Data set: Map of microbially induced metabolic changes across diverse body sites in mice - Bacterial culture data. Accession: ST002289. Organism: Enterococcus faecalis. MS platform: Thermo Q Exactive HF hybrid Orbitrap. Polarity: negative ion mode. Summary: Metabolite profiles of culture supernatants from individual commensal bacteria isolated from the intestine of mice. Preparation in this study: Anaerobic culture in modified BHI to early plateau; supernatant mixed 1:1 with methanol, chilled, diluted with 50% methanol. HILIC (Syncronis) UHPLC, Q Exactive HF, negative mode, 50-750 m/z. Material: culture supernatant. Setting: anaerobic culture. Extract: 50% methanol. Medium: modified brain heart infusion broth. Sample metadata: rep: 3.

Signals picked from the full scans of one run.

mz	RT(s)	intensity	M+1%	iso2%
216.035	404	1.2e4	-	-
94.932	404	1.2e4	-	-
632.524	404	1.2e4	-	-
451.965	404	1.1e4	-	-
252.776	404	1.1e4	-	-
530.584	404	1.0e4	-	-
472.671	404	1.0e4	-	-
80.975	404	9.0e4	-	-
94.907	404	7.4e4	-	-
354.758	404	3.1e4	-	-
410.719	404	3.0e4	-	-
452.704	404	2.4e4	-	-
336.168	404	2.4e4	-	-
164.796	404	2.3e4	-	-
200.047	404	1.9e4	-	-
392.748	404	1.9e4	-	-
290.016	404	1.8e4	-	-
321.074	404	1.7e4	-	-
468.677	404	1.7e4	-	-
596.531	404	1.5e4	-	-
218.800	404	1.5e4	-	-
511.920	404	1.2e4	-	-
148.952	404	1.1e4	-	-
96.904	404	1.1e4	-	-
614.270	404	1.0e4	-	-
322.072	405	9.7e4	-	-
500.633	405	5.1e4	-	-
112.963	405	4.2e4	-	-
352.761	405	4.0e4	-	-
560.589	405	3.8e4	-	-
299.972	405	3.0e4	-	-
215.867	405	2.8e4	-	-
594.534	405	2.7e4	-	-
412.716	405	2.5e4	-	-
636.518	405	1.9e4	-	-
356.181	405	1.7e4	-	-
222.100	405	1.7e4	-	-
324.912	405	1.6e4	-	-
572.568	405	1.1e4	-	-
222.029	405	7.8e4	-	-
334.790	405	4.7e4	-	-
289.943	405	4.3e4	-	-
291.940	405	3.6e4	-	-
300.045	405	2.8e4	-	-
185.844	405	2.6e4	-	-
224.026	405	2.3e4	-	-
638.515	405	1.8e4	-	-
217.864	405	1.8e4	-	-
564.583	405	1.6e4	-	-
160.855	405	1.2e4	-	-
238.003	405	1.1e4	-	-
620.544	405	1.1e4	-	-
162.852	405	1.0e4	-	-
229.118	406	1.0e5	12	-
310.001	406	2.0e4	-	-
483.300	406	1.6e4	-	-
92.935	406	1.5e4	-	-
147.044	406	1.5e4	-	-
238.841	406	1.3e4	-	-
248.032	406	1.3e4	-	-
358.003	406	1.2e4	-	-
453.962	406	1.1e4	-	-
183.847	407	4.9e4	-	-
398.739	407	1.2e4	-	-
279.108	407	6.5e4	-	-
338.784	407	4.6e4	-	-
489.270	407	2.3e4	-	-
204.042	407	2.1e4	-	-
340.781	407	1.9e4	-	-
190.887	407	1.1e4	-	-
294.802	408	7.7e4	-	-
336.787	408	7.6e4	-	-
482.296	408	7.1e4	-	-
222.867	408	6.0e4	-	-
94.908	408	4.2e4	-	-
396.742	408	3.2e4	49	-
84.009	408	3.1e4	-	-
454.701	408	2.8e4	-	-
350.764	408	2.4e4	-	-
174.864	408	1.9e4	-	-
557.315	408	1.9e4	-	-
633.323	408	1.7e4	-	-
292.925	408	1.4e4	-	-
525.246	408	1.4e4	-	-
456.698	408	1.3e4	-	-
495.203	408	1.3e4	-	-
526.636	408	1.1e4	-	-
259.082	408	1.0e4	-	-
330.202	408	3.9e4	-	-
102.976	408	2.8e4	-	-
366.178	408	2.3e4	-	-
470.674	408	1.7e4	-	-
237.100	408	1.1e4	-	-
450.707	408	1.1e4	-	-
453.192	409	3.4e4	-	-
282.822	409	2.1e4	-	-
290.928	409	1.9e4	-	-
235.108	409	1.8e4	-	-
478.706	409	1.4e4	-	-
280.825	410	1.1e5	-	-
